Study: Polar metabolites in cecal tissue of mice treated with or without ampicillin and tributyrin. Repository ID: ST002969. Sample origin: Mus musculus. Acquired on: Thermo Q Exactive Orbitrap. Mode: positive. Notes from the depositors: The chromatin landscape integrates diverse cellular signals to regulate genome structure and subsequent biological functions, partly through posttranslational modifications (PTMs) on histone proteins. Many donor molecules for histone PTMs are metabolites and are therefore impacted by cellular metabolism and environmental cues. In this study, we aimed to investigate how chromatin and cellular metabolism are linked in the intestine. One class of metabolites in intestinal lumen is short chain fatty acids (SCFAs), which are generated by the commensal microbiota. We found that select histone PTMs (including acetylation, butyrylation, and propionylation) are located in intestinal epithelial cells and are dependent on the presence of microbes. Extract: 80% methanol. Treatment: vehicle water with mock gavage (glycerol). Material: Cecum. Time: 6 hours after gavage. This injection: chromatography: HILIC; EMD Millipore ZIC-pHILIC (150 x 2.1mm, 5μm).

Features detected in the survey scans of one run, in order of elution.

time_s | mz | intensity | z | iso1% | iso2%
1070 | 208.982 | 4.7e4 | - | - | -
1070 | 216.632 | 3.6e4 | - | - | -
1070 | 168.123 | 3.6e4 | - | - | -
1072 | 655.170 | 1.8e5 | 1 | 28 | 11
1072 | 677.152 | 3.8e4 | 1 | 25 | 9
1074 | 114.077 | 8.3e4 | - | - | -
1074 | 263.087 | 5.7e4 | - | - | -
1074 | 329.038 | 5.6e4 | - | - | -
1074 | 537.099 | 3.5e5 | 2 | 40 | -
1074 | 746.098 | 2.0e5 | 1 | 27 | 7
1074 | 768.080 | 4.2e4 | 1 | 24 | -
1076 | 291.083 | 6.8e4 | - | - | -
1076 | 153.033 | 5.3e4 | - | - | -
1076 | 164.930 | 4.2e4 | - | - | -
1076 | 283.601 | 3.7e4 | - | - | -
1076 | 548.089 | 3.7e4 | 2 | 40 | -
1078 | 191.139 | 5.7e5 | 1 | 10 | -
1078 | 58.065 | 8.8e4 | - | - | -
1078 | 260.148 | 5.3e4 | - | - | -
1078 | 85.051 | 4.2e4 | - | - | -
1080 | 158.922 | 2.0e5 | - | - | -
1080 | 180.904 | 8.5e4 | - | - | -
1080 | 144.927 | 7.9e4 | - | - | -
1080 | 278.881 | 5.1e4 | - | - | -
1084 | 61.053 | 8.0e4 | - | - | -
1084 | 340.081 | 6.5e4 | - | - | -
1084 | 76.076 | 5.9e4 | - | - | -
1084 | 192.062 | 4.8e4 | - | - | -
1084 | 152.036 | 4.6e4 | - | - | -
1086 | 90.055 | 5.6e5 | - | - | -
1086 | 106.086 | 2.5e5 | - | - | -
1086 | 158.118 | 1.4e5 | - | - | -
1086 | 372.216 | 6.9e4 | - | - | -
1086 | 157.134 | 4.7e4 | - | - | -
1088 | 364.135 | 1.8e5 | 1 | 16 | -
1088 | 295.999 | 1.7e5 | - | - | -
1088 | 232.165 | 4.1e4 | - | - | -
1088 | 115.050 | 3.9e4 | - | - | -
1088 | 657.122 | 1.7e5 | 1 | 22 | -
1088 | 590.089 | 7.3e4 | 1 | 17 | -
